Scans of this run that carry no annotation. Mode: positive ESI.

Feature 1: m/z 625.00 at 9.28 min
415.210 Th / 999
523.252 Th / 791
357.148 Th / 724
351.131 Th / 368
158.154 Th / 333
577.393 Th / 282
416.213 Th / 230
533.367 Th / 226
524.256 Th / 191
392.158 Th / 179
611.305 Th / 168
525.266 Th / 163
313.236 Th / 158
489.340 Th / 148
621.418 Th / 146
397.221 Th / 128
358.152 Th / 126
251.143 Th / 124
413.194 Th / 113
439.233 Th / 104
240.233 Th / 99
279.094 Th / 95
201.047 Th / 94
609.289 Th / 92
401.288 Th / 92
410.131 Th / 89
376.180 Th / 88
578.395 Th / 86

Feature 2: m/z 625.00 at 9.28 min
415.211 Th / 999
523.254 Th / 962
357.148 Th / 790
158.154 Th / 419
351.132 Th / 395
313.236 Th / 359
577.394 Th / 259
524.257 Th / 239
533.367 Th / 232
416.214 Th / 210
621.421 Th / 187
392.158 Th / 183
611.307 Th / 163
84.960 Th / 162
525.267 Th / 150
401.289 Th / 149
489.341 Th / 149
358.152 Th / 127
251.145 Th / 126
240.233 Th / 122
279.094 Th / 115
413.195 Th / 115
397.222 Th / 112
609.291 Th / 100
376.181 Th / 100
439.232 Th / 98
410.131 Th / 92
201.047 Th / 85

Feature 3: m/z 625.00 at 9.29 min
523.252 Th / 999
357.148 Th / 775
415.210 Th / 699
313.235 Th / 419
351.131 Th / 411
158.154 Th / 253
577.392 Th / 252
524.255 Th / 251
533.366 Th / 240
621.419 Th / 240
611.304 Th / 186
392.157 Th / 171
401.288 Th / 170
416.213 Th / 157
525.265 Th / 138
489.340 Th / 135
358.151 Th / 125
609.289 Th / 119
279.094 Th / 116
201.047 Th / 103
251.144 Th / 102
439.229 Th / 92
413.194 Th / 91
376.179 Th / 89
355.152 Th / 87
410.130 Th / 86
622.420 Th / 81
578.396 Th / 73

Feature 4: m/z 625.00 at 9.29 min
523.252 Th / 999
357.148 Th / 702
415.210 Th / 596
313.236 Th / 506
351.131 Th / 402
621.419 Th / 269
524.256 Th / 259
577.394 Th / 253
533.367 Th / 231
401.288 Th / 228
611.304 Th / 178
392.157 Th / 163
158.155 Th / 162
609.290 Th / 145
355.153 Th / 139
525.265 Th / 137
416.213 Th / 131
489.340 Th / 130
358.151 Th / 118
358.369 Th / 116
201.047 Th / 114
279.094 Th / 105
251.144 Th / 99
439.232 Th / 99
376.179 Th / 92
622.421 Th / 86
410.130 Th / 85
314.239 Th / 82

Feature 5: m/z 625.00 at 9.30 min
523.252 Th / 999
357.147 Th / 723
415.209 Th / 536
313.236 Th / 525
351.131 Th / 414
621.418 Th / 312
577.392 Th / 266
401.288 Th / 262
524.255 Th / 244
533.367 Th / 237
358.367 Th / 212
355.153 Th / 190
611.304 Th / 173
525.265 Th / 159
392.156 Th / 149
609.290 Th / 149
201.047 Th / 138
279.094 Th / 131
358.150 Th / 126
416.213 Th / 122
489.340 Th / 112
622.422 Th / 102
439.230 Th / 98
251.144 Th / 93
457.221 Th / 88
410.131 Th / 88
376.180 Th / 82
158.155 Th / 81

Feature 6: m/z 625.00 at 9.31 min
523.252 Th / 999
357.148 Th / 702
415.210 Th / 518
313.236 Th / 424
351.130 Th / 407
621.418 Th / 291
401.288 Th / 267
577.392 Th / 265
524.256 Th / 257
358.368 Th / 248
355.153 Th / 247
533.367 Th / 209
611.303 Th / 187
609.289 Th / 161
525.266 Th / 158
392.158 Th / 145
279.094 Th / 126
201.047 Th / 124
457.221 Th / 122
416.213 Th / 120
358.151 Th / 119
423.253 Th / 101
445.315 Th / 96
439.230 Th / 89
622.422 Th / 86
501.248 Th / 82
410.131 Th / 81
376.180 Th / 81

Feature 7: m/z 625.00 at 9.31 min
523.253 Th / 999
357.148 Th / 723
415.210 Th / 515
351.131 Th / 421
313.236 Th / 320
401.288 Th / 301
621.419 Th / 274
577.393 Th / 271
355.153 Th / 261
524.255 Th / 249
611.304 Th / 236
358.368 Th / 235
533.368 Th / 193
609.290 Th / 188
525.266 Th / 173
457.221 Th / 163
423.253 Th / 154
392.158 Th / 144
235.170 Th / 141
201.047 Th / 133
279.094 Th / 129
358.152 Th / 123
445.314 Th / 121
416.214 Th / 115
262.145 Th / 97
415.268 Th / 93
622.421 Th / 83
501.247 Th / 83

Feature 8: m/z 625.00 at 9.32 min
523.253 Th / 999
357.148 Th / 726
415.210 Th / 515
351.131 Th / 438
235.170 Th / 327
401.288 Th / 281
611.304 Th / 277
355.153 Th / 273
577.393 Th / 271
262.145 Th / 269
524.256 Th / 258
621.419 Th / 250
609.289 Th / 201
313.235 Th / 190
457.221 Th / 186
423.252 Th / 185
533.366 Th / 179
358.368 Th / 175
525.265 Th / 167
392.158 Th / 151
445.314 Th / 132
358.151 Th / 128
322.311 Th / 124
279.094 Th / 118
201.047 Th / 115
416.213 Th / 110
277.181 Th / 101
179.107 Th / 96

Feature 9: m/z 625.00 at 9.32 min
523.252 Th / 999
357.148 Th / 884
235.170 Th / 703
262.145 Th / 550
415.210 Th / 530
351.131 Th / 519
611.304 Th / 344
401.288 Th / 304
577.392 Th / 288
355.153 Th / 280
524.256 Th / 254
609.290 Th / 247
621.419 Th / 244
423.252 Th / 237
179.107 Th / 216
457.221 Th / 205
277.181 Th / 199
322.311 Th / 182
533.366 Th / 181
445.315 Th / 177
525.266 Th / 173
392.158 Th / 172
313.236 Th / 170
358.152 Th / 154
279.094 Th / 144
201.047 Th / 141
246.113 Th / 120
358.368 Th / 120

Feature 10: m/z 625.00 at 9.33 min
235.170 Th / 999
357.148 Th / 859
262.144 Th / 745
523.252 Th / 679
351.131 Th / 464
415.210 Th / 380
611.305 Th / 339
179.107 Th / 296
277.180 Th / 276
577.392 Th / 236
621.419 Th / 218
355.153 Th / 204
609.288 Th / 201
401.287 Th / 197
445.313 Th / 184
524.256 Th / 179
423.252 Th / 169
236.173 Th / 164
358.151 Th / 152
322.311 Th / 149
457.221 Th / 147
392.157 Th / 145
533.366 Th / 141
247.120 Th / 139
313.235 Th / 135
263.148 Th / 135
246.113 Th / 135
525.266 Th / 131

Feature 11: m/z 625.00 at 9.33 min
235.170 Th / 999
262.145 Th / 755
357.148 Th / 697
523.252 Th / 399
351.130 Th / 376
611.304 Th / 305
179.107 Th / 299
277.181 Th / 273
415.210 Th / 189
445.314 Th / 184
577.392 Th / 169
621.418 Th / 163
236.173 Th / 162
609.289 Th / 161
246.113 Th / 153
247.120 Th / 141
263.148 Th / 127
358.151 Th / 123
355.153 Th / 122
313.235 Th / 118
392.157 Th / 111
401.287 Th / 110
201.047 Th / 101
533.367 Th / 94
322.311 Th / 93
524.255 Th / 93
161.097 Th / 92
612.309 Th / 91

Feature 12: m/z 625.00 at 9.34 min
235.170 Th / 999
262.144 Th / 725
357.148 Th / 698
351.131 Th / 390
611.304 Th / 340
523.252 Th / 280
277.181 Th / 277
179.107 Th / 275
445.314 Th / 214
621.419 Th / 165
236.173 Th / 158
246.113 Th / 155
577.392 Th / 152
609.289 Th / 151
247.120 Th / 136
263.148 Th / 125
415.210 Th / 121
358.151 Th / 119
313.235 Th / 115
612.308 Th / 107
392.158 Th / 106
161.096 Th / 97
201.046 Th / 97
357.259 Th / 95
279.094 Th / 90
355.153 Th / 85
401.289 Th / 75
352.134 Th / 71

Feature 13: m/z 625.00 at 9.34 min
235.170 Th / 999
357.147 Th / 814
262.144 Th / 762
611.304 Th / 501
351.131 Th / 459
523.252 Th / 319
357.261 Th / 295
445.314 Th / 294
277.181 Th / 289
179.107 Th / 267
621.418 Th / 195
609.289 Th / 172
236.173 Th / 160
326.378 Th / 158
577.393 Th / 156
247.121 Th / 146
612.308 Th / 145
246.113 Th / 144
358.150 Th / 128
313.235 Th / 124
263.148 Th / 123
392.157 Th / 115
279.093 Th / 103
201.047 Th / 103
415.210 Th / 102
324.326 Th / 94
161.097 Th / 91
385.293 Th / 87

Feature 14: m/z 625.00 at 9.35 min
357.148 Th / 999
235.170 Th / 877
357.261 Th / 826
611.305 Th / 737
262.145 Th / 671
351.131 Th / 573
523.252 Th / 490
326.379 Th / 415
445.314 Th / 394
621.419 Th / 243
179.108 Th / 242
277.181 Th / 236
612.308 Th / 230
609.290 Th / 217
358.152 Th / 187
577.393 Th / 182
358.265 Th / 155
324.327 Th / 151
236.174 Th / 145
279.094 Th / 141
246.114 Th / 140
392.157 Th / 135
524.256 Th / 128
201.047 Th / 125
263.148 Th / 123
313.235 Th / 123
247.121 Th / 119
415.210 Th / 118

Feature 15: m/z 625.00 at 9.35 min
357.261 Th / 999
357.148 Th / 675
611.304 Th / 519
523.252 Th / 409
351.131 Th / 391
235.170 Th / 340
326.378 Th / 337
445.314 Th / 268
262.145 Th / 266
270.316 Th / 206
358.265 Th / 192
612.308 Th / 167
621.418 Th / 145
324.327 Th / 143
609.289 Th / 136
358.152 Th / 118
277.180 Th / 105
577.393 Th / 105
524.256 Th / 101
415.210 Th / 100
179.107 Th / 100
392.158 Th / 92
279.094 Th / 91
201.047 Th / 90
487.231 Th / 69
327.383 Th / 68
525.267 Th / 67
489.340 Th / 65

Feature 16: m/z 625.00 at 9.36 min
357.262 Th / 999
357.148 Th / 441
611.304 Th / 358
270.316 Th / 310
523.252 Th / 304
351.131 Th / 258
326.379 Th / 202
358.265 Th / 184
445.313 Th / 178
324.327 Th / 136
612.308 Th / 108
235.170 Th / 105
415.210 Th / 103
621.418 Th / 92
262.145 Th / 87
609.288 Th / 85
524.256 Th / 77
358.151 Th / 69
279.094 Th / 63
201.047 Th / 62
271.320 Th / 60
392.157 Th / 58
577.392 Th / 55
489.339 Th / 50
459.293 Th / 47
487.233 Th / 46
352.134 Th / 43
327.382 Th / 43

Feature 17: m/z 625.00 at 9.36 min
357.261 Th / 999
270.316 Th / 393
357.148 Th / 344
611.304 Th / 283
523.252 Th / 243
358.265 Th / 191
351.130 Th / 190
324.327 Th / 145
445.314 Th / 135
415.210 Th / 130
326.379 Th / 105
612.308 Th / 89
271.320 Th / 77
621.418 Th / 65
609.288 Th / 61
524.255 Th / 57
369.385 Th / 55
358.151 Th / 52
279.094 Th / 52
489.340 Th / 48
201.047 Th / 47
459.294 Th / 45
392.158 Th / 44

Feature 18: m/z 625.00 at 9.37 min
357.262 Th / 999
270.316 Th / 441
357.148 Th / 328
611.305 Th / 284
415.210 Th / 210
351.131 Th / 189
523.253 Th / 188
358.266 Th / 182
324.327 Th / 168
445.315 Th / 112
271.320 Th / 87
612.308 Th / 83
369.385 Th / 69
609.289 Th / 67
489.340 Th / 60
326.379 Th / 59
621.419 Th / 53
279.094 Th / 49
358.151 Th / 48
201.047 Th / 47
524.256 Th / 46
392.157 Th / 42
416.213 Th / 42

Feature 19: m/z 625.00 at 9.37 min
357.262 Th / 999
270.317 Th / 468
415.210 Th / 388
357.148 Th / 365
611.304 Th / 341
351.131 Th / 201
324.326 Th / 184
358.265 Th / 182
523.253 Th / 157
612.307 Th / 106
445.314 Th / 106
271.320 Th / 92
489.340 Th / 89
416.213 Th / 84
369.385 Th / 82
609.289 Th / 80
397.220 Th / 61
621.420 Th / 58
358.151 Th / 55
201.047 Th / 53
279.094 Th / 52
251.144 Th / 50
451.234 Th / 44
392.158 Th / 43

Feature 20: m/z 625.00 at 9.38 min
357.262 Th / 999
415.210 Th / 755
611.304 Th / 564
270.316 Th / 500
357.148 Th / 467
351.131 Th / 274
324.327 Th / 242
358.265 Th / 181
612.308 Th / 176
416.213 Th / 169
523.253 Th / 151
489.341 Th / 147
609.289 Th / 117
251.144 Th / 107
397.220 Th / 104
271.320 Th / 100
445.314 Th / 100
369.384 Th / 99
279.094 Th / 81
621.419 Th / 81
451.233 Th / 78
201.047 Th / 77
358.151 Th / 75
264.233 Th / 53
533.367 Th / 51
392.157 Th / 51
133.087 Th / 49
195.119 Th / 48

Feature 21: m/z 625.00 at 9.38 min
415.210 Th / 999
611.304 Th / 689
357.261 Th / 633
357.148 Th / 469
270.316 Th / 344
351.131 Th / 269
416.213 Th / 224
612.307 Th / 206
324.327 Th / 197
489.340 Th / 182
451.231 Th / 130
251.144 Th / 129
358.265 Th / 119
397.221 Th / 119
609.290 Th / 118
523.253 Th / 107
369.385 Th / 86
201.047 Th / 76
621.419 Th / 75
279.095 Th / 73
445.315 Th / 72
358.151 Th / 65
271.319 Th / 60
392.159 Th / 59
264.233 Th / 58
195.118 Th / 58
533.367 Th / 57
433.202 Th / 56

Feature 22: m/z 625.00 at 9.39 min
415.210 Th / 999
611.305 Th / 731
357.148 Th / 397
357.261 Th / 356
451.231 Th / 226
416.213 Th / 225
612.308 Th / 208
351.131 Th / 207
270.316 Th / 205
489.340 Th / 195
251.145 Th / 135
324.327 Th / 133
397.221 Th / 99
523.253 Th / 91
279.094 Th / 81
201.047 Th / 81
609.289 Th / 79
401.288 Th / 75
365.137 Th / 71
358.264 Th / 67
358.152 Th / 63
533.367 Th / 62
369.385 Th / 61
264.233 Th / 59
195.117 Th / 55
613.313 Th / 53
279.139 Th / 50
621.418 Th / 50

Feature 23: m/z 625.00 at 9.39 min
415.210 Th / 999
611.305 Th / 817
451.231 Th / 452
357.148 Th / 386
357.261 Th / 254
401.288 Th / 243
612.309 Th / 240
489.340 Th / 227
351.131 Th / 218
416.213 Th / 213
270.316 Th / 137
251.145 Th / 119
324.327 Th / 108
523.253 Th / 107
452.235 Th / 104
533.367 Th / 84
365.138 Th / 81
397.220 Th / 78
201.047 Th / 75
279.094 Th / 74
609.290 Th / 71
264.233 Th / 63
358.152 Th / 60
613.312 Th / 57
501.247 Th / 56
296.258 Th / 52
490.345 Th / 52
195.117 Th / 50

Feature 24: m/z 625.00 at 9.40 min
415.210 Th / 999
611.304 Th / 963
451.231 Th / 943
401.288 Th / 751
357.148 Th / 424
612.308 Th / 276
357.261 Th / 270
489.340 Th / 267
416.213 Th / 225
351.131 Th / 224
452.234 Th / 208
402.292 Th / 161
523.252 Th / 142
251.144 Th / 126
533.366 Th / 121
501.246 Th / 115
296.258 Th / 112
279.094 Th / 100
324.326 Th / 99
201.047 Th / 99
270.317 Th / 96
365.137 Th / 88
457.221 Th / 86
264.233 Th / 75
397.222 Th / 69
358.151 Th / 69
613.311 Th / 67
84.960 Th / 65

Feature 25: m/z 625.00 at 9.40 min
401.288 Th / 999
451.231 Th / 873
611.304 Th / 593
415.209 Th / 509
357.148 Th / 222
402.291 Th / 202
452.234 Th / 194
612.308 Th / 181
489.339 Th / 166
357.261 Th / 152
416.213 Th / 121
351.131 Th / 117
296.258 Th / 109
533.366 Th / 99
523.252 Th / 88
457.221 Th / 82
501.247 Th / 73
251.143 Th / 64
201.047 Th / 63
279.094 Th / 62
365.138 Th / 61
231.139 Th / 52
264.232 Th / 50
270.316 Th / 47
133.087 Th / 46
324.327 Th / 44
84.960 Th / 43
503.319 Th / 43

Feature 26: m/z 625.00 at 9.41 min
401.288 Th / 999
451.231 Th / 640
611.304 Th / 314
415.210 Th / 263
402.291 Th / 212
452.235 Th / 146
357.148 Th / 104
612.308 Th / 97
296.259 Th / 81
357.261 Th / 75
489.340 Th / 73
533.366 Th / 65
416.212 Th / 63
457.221 Th / 62
351.131 Th / 54
523.252 Th / 49
279.094 Th / 45
501.247 Th / 43
201.047 Th / 41

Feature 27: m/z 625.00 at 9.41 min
401.288 Th / 999
451.230 Th / 490
611.304 Th / 226
402.291 Th / 206
415.209 Th / 158
452.234 Th / 108
296.259 Th / 69
612.308 Th / 65
533.366 Th / 56
357.147 Th / 54
457.220 Th / 51
416.211 Th / 40

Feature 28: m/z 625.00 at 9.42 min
401.288 Th / 999
451.231 Th / 431
402.291 Th / 208
611.305 Th / 196
415.210 Th / 118
452.234 Th / 98
296.259 Th / 69
612.309 Th / 58
533.366 Th / 54
457.220 Th / 44

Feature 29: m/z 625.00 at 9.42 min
401.288 Th / 999
451.231 Th / 415
402.291 Th / 206
611.304 Th / 198
415.210 Th / 94
452.235 Th / 94
296.258 Th / 71
612.308 Th / 63
533.366 Th / 58

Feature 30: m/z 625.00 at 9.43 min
401.288 Th / 999
451.231 Th / 441
611.304 Th / 225
402.291 Th / 205
452.235 Th / 99
296.259 Th / 84
415.210 Th / 79
533.366 Th / 71
612.308 Th / 69

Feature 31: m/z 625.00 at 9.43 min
401.288 Th / 999
451.231 Th / 503
611.304 Th / 310
402.291 Th / 200
452.234 Th / 110
296.258 Th / 97
533.366 Th / 96
612.307 Th / 95
415.210 Th / 71
445.314 Th / 67
453.243 Th / 67
577.393 Th / 57
138.066 Th / 44
457.219 Th / 43
279.094 Th / 40

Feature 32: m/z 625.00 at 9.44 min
401.288 Th / 999
451.231 Th / 615
611.305 Th / 432
445.314 Th / 274
402.291 Th / 198
452.234 Th / 135
612.309 Th / 128
533.367 Th / 126
296.258 Th / 118
453.243 Th / 115
577.393 Th / 104
138.066 Th / 82
457.220 Th / 68
415.210 Th / 68
446.317 Th / 62
357.148 Th / 61
279.094 Th / 60
201.047 Th / 55
394.203 Th / 50
523.253 Th / 48
264.232 Th / 48
133.087 Th / 47
433.200 Th / 46
621.420 Th / 45
239.127 Th / 45
237.112 Th / 43

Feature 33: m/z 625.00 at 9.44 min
445.314 Th / 999
401.287 Th / 935
451.230 Th / 765
611.304 Th / 599
446.316 Th / 232
453.243 Th / 201
577.393 Th / 200
402.291 Th / 198
452.234 Th / 172
612.308 Th / 170
533.367 Th / 169
457.220 Th / 142
296.257 Th / 139
138.065 Th / 136
357.147 Th / 111
279.094 Th / 98
433.199 Th / 96
621.419 Th / 94
201.047 Th / 89
133.087 Th / 88
239.126 Th / 86
423.250 Th / 83
237.111 Th / 77
264.233 Th / 77
365.137 Th / 77
523.253 Th / 73
394.203 Th / 72
84.960 Th / 67

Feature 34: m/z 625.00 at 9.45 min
445.314 Th / 999
401.287 Th / 313
451.230 Th / 308
611.304 Th / 260
446.317 Th / 230
577.391 Th / 115
453.243 Th / 106
457.220 Th / 88
423.250 Th / 79
612.308 Th / 75
357.147 Th / 74
138.066 Th / 70
402.291 Th / 65
452.234 Th / 65
533.366 Th / 58
621.419 Th / 54
365.137 Th / 52
133.086 Th / 50
279.094 Th / 48
433.199 Th / 47
201.046 Th / 47
296.257 Th / 46
351.131 Th / 43
239.126 Th / 43
237.110 Th / 42
394.207 Th / 42
419.240 Th / 40

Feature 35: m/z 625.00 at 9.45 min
445.314 Th / 999
446.318 Th / 232
451.231 Th / 161
611.304 Th / 152
401.288 Th / 137
577.393 Th / 77
423.251 Th / 75
357.148 Th / 70
453.244 Th / 59
457.220 Th / 54
612.308 Th / 47

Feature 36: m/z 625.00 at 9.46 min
445.314 Th / 999
446.318 Th / 228
611.304 Th / 114
451.231 Th / 97
357.148 Th / 79
423.252 Th / 77
401.288 Th / 67
577.393 Th / 57
351.130 Th / 44
407.183 Th / 43

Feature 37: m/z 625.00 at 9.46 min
445.314 Th / 999
446.317 Th / 236
357.147 Th / 102
611.304 Th / 97
451.230 Th / 79
423.250 Th / 71
407.183 Th / 59
351.130 Th / 58
577.392 Th / 47
401.287 Th / 41

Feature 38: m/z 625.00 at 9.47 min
445.314 Th / 999
446.317 Th / 220
357.147 Th / 143
611.304 Th / 97
351.130 Th / 80
407.183 Th / 71
451.231 Th / 66
423.250 Th / 61
577.392 Th / 42

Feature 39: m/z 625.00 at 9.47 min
445.314 Th / 999
446.317 Th / 227
357.148 Th / 217
351.130 Th / 126
611.305 Th / 111
489.340 Th / 110
407.184 Th / 89
451.231 Th / 68
621.419 Th / 60
457.220 Th / 54
423.251 Th / 48
577.392 Th / 41

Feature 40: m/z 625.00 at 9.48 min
445.314 Th / 999
489.340 Th / 390
357.148 Th / 355
446.317 Th / 221
351.130 Th / 220
611.304 Th / 140
407.183 Th / 115
451.231 Th / 107
621.419 Th / 103
490.343 Th / 98
457.220 Th / 93
358.151 Th / 59
133.087 Th / 58
279.094 Th / 45
423.251 Th / 45
201.047 Th / 41
612.309 Th / 41

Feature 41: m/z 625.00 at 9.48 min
489.340 Th / 999
445.314 Th / 767
357.148 Th / 467
351.131 Th / 302
490.344 Th / 247
446.317 Th / 177
451.231 Th / 161
611.305 Th / 150
621.419 Th / 137
457.220 Th / 114
407.184 Th / 94
358.152 Th / 84
133.087 Th / 84
279.094 Th / 63
201.047 Th / 59
264.233 Th / 51
352.134 Th / 47
89.060 Th / 44
392.157 Th / 44
491.347 Th / 43
612.309 Th / 41

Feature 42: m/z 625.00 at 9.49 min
489.340 Th / 999
357.148 Th / 285
445.314 Th / 272
490.344 Th / 245
351.131 Th / 177
451.231 Th / 120
621.418 Th / 73
611.304 Th / 69
457.221 Th / 68
446.317 Th / 59
133.087 Th / 56
358.151 Th / 49
491.347 Th / 42
279.095 Th / 42

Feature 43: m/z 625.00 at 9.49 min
489.341 Th / 999
490.344 Th / 245
357.148 Th / 201
351.131 Th / 122
445.314 Th / 121
451.231 Th / 111
133.087 Th / 51
621.419 Th / 45
491.346 Th / 42
611.305 Th / 41

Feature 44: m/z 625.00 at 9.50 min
489.341 Th / 999
490.344 Th / 253
357.148 Th / 171
451.232 Th / 115
351.131 Th / 103
445.314 Th / 71
133.087 Th / 50
463.267 Th / 47
491.347 Th / 40

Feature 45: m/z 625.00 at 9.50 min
489.340 Th / 999
490.344 Th / 246
357.148 Th / 164
451.231 Th / 126
351.131 Th / 99
533.366 Th / 86
463.267 Th / 60
133.087 Th / 52
445.314 Th / 46
491.346 Th / 41

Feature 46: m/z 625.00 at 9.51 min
489.341 Th / 999
533.367 Th / 248
490.344 Th / 238
357.148 Th / 192
451.231 Th / 141
351.131 Th / 113
463.268 Th / 78
361.235 Th / 70
534.370 Th / 68
133.087 Th / 64
539.283 Th / 51
491.347 Th / 41
611.305 Th / 41

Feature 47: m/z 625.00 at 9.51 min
489.341 Th / 999
533.367 Th / 758
357.148 Th / 272
490.344 Th / 244
534.370 Th / 203
451.231 Th / 175
361.236 Th / 163
351.131 Th / 154
463.267 Th / 98
133.087 Th / 92
539.284 Th / 81
513.247 Th / 66
611.305 Th / 64
358.152 Th / 49
201.047 Th / 45
279.095 Th / 44
89.060 Th / 44

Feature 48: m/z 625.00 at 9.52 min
533.367 Th / 999
489.341 Th / 459
534.371 Th / 265
357.148 Th / 186
361.236 Th / 159
451.231 Th / 117
490.343 Th / 116
351.131 Th / 111
133.087 Th / 75
539.284 Th / 60
513.247 Th / 57
463.269 Th / 53
535.372 Th / 48
549.340 Th / 48
611.306 Th / 45

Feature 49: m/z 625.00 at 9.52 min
533.367 Th / 999
534.371 Th / 273
489.341 Th / 191
357.148 Th / 124
361.236 Th / 109
451.231 Th / 85
351.131 Th / 70
133.087 Th / 61
549.339 Th / 52
535.373 Th / 49
490.342 Th / 46
539.284 Th / 43

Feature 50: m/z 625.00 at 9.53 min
533.367 Th / 999
534.370 Th / 276
489.341 Th / 98
357.148 Th / 96
361.236 Th / 82
451.231 Th / 81
577.393 Th / 66
133.087 Th / 57
549.340 Th / 51
351.131 Th / 50
535.372 Th / 48

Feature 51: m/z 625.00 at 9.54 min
533.367 Th / 999
534.370 Th / 270
577.393 Th / 161
451.231 Th / 102
357.148 Th / 91
489.340 Th / 63
133.087 Th / 61
361.235 Th / 53
549.340 Th / 53
578.396 Th / 51
535.372 Th / 50
351.131 Th / 46
539.284 Th / 44
457.221 Th / 43

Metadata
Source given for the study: cover crops
Setting: hydroponic
Method: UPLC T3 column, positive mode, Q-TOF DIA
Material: root exudate
Dataset: CoverCrop RootExudates LCMS/MS DIA
